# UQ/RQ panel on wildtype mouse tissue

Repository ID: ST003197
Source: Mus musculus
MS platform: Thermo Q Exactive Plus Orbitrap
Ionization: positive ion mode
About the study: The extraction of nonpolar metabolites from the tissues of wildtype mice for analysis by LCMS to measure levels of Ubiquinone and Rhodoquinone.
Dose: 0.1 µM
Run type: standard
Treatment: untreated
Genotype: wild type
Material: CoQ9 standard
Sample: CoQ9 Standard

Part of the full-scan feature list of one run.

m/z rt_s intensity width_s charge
760.6 179 8.1e4 2 -
760.6 180 7.9e4 1 -
786.6 181 1.0e5 18 -
760.6 183 7.6e4 5 -
663.5 183 6.6e4 7 -
760.6 187 7.7e4 7 1
663.5 195 6.4e4 17 -
786.6 200 9.8e4 6 -
760.6 200 7.6e4 5 1
760.6 210 7.7e4 7 -
663.5 216 1.3e5 2 -
647.5 216 4.7e4 3 1
760.6 218 7.9e4 7 -
760.6 228 9.6e4 9 -
758.6 231 4.9e4 23 -
663.5 231 3.5e5 2 1
647.5 231 1.3e5 2 -
680.5 231 5.7e4 5 -
789.6 232 7.9e4 63 -
627.5 232 1.2e5 45 -
789.6 234 1.0e5 2 -
761.6 234 7.1e4 10 1
627.5 235 1.3e5 3 1
810.6 235 6.9e4 18 -
760.6 237 1.7e5 15 1
815.7 237 1.1e5 20 1
758.6 237 7.8e4 7 -
836.5 237 7.6e4 16 1
812.6 238 4.6e4 16 -
789.6 239 1.2e5 4 -
786.6 239 2.2e5 14 1
814.6 240 1.0e5 15 -
761.6 240 8.0e4 3 -
788.6 240 2.5e5 16 1
758.6 240 8.0e4 6 1
634.5 243 6.1e4 7 -
675.7 244 6.4e5 2 1
796.6 245 1.4e5 4 1
685.4 245 6.6e4 8 -
817.5 245 5.1e4 7 1
672.5 245 5.0e4 7 -
628.2 245 1.2e6 2 1
630.2 245 5.6e5 2 1
812.5 245 1.4e5 9 1
760.6 245 1.0e5 2 -
634.5 245 7.2e4 24 -
775.6 245 6.3e4 4 1
753.6 245 5.3e4 4 1
648.5 246 9.0e4 2 1
706.5 248 5.1e4 2 1
884.7 248 5.0e4 3 1
610.6 248 4.6e4 6 1
663.5 249 3.4e5 10 -
620.4 249 8.0e4 34 1
678.5 249 7.3e4 21 -
642.5 249 6.2e4 15 -
893.7 249 4.4e4 6 -
870.5 250 3.0e5 2 1
962.7 250 2.7e5 2 1
945.6 250 1.1e5 2 1
632.5 250 1.0e5 7 -
948.6 250 8.4e4 2 1
672.5 250 8.2e4 10 1
706.5 250 7.6e4 9 1
628.5 250 7.6e4 12 -
686.5 250 5.4e4 9 1
716.6 250 5.3e4 15 1
644.5 250 5.0e4 14 1
700.6 250 4.6e4 4 -
730.6 250 4.5e4 14 1
840.7 250 8.9e4 2 1
648.5 250 6.4e4 9 -
856.5 251 5.8e4 10 -
796.6 251 9.6e4 2 1
752.6 253 1.1e5 3 1
619.5 253 5.1e4 11 -
702.2 254 1.1e6 2 -
934.6 254 1.4e5 3 1
677.5 254 7.2e4 10 -
856.6 254 6.7e4 6 1
764.6 254 6.3e4 12 1
735.5 254 6.3e4 11 -
702.2 255 1.4e6 2 1
703.2 255 9.2e5 2 -
704.2 255 7.3e5 2 1
690.5 255 3.1e5 8 1
632.5 255 1.4e5 8 1
685.4 255 1.1e5 2 -
641.4 255 6.9e4 15 -
607.4 255 6.6e4 2 1
604.0 255 6.5e4 9 1
625.4 255 5.1e4 26 1
793.6 255 5.0e4 12 1
736.0 255 4.7e4 12 -
822.6 255 4.6e4 11 1
674.5 255 3.7e5 2 1
662.0 255 1.1e5 11 -
603.5 255 9.9e4 11 -
633.0 255 8.8e4 9 -
707.0 255 5.8e4 10 -
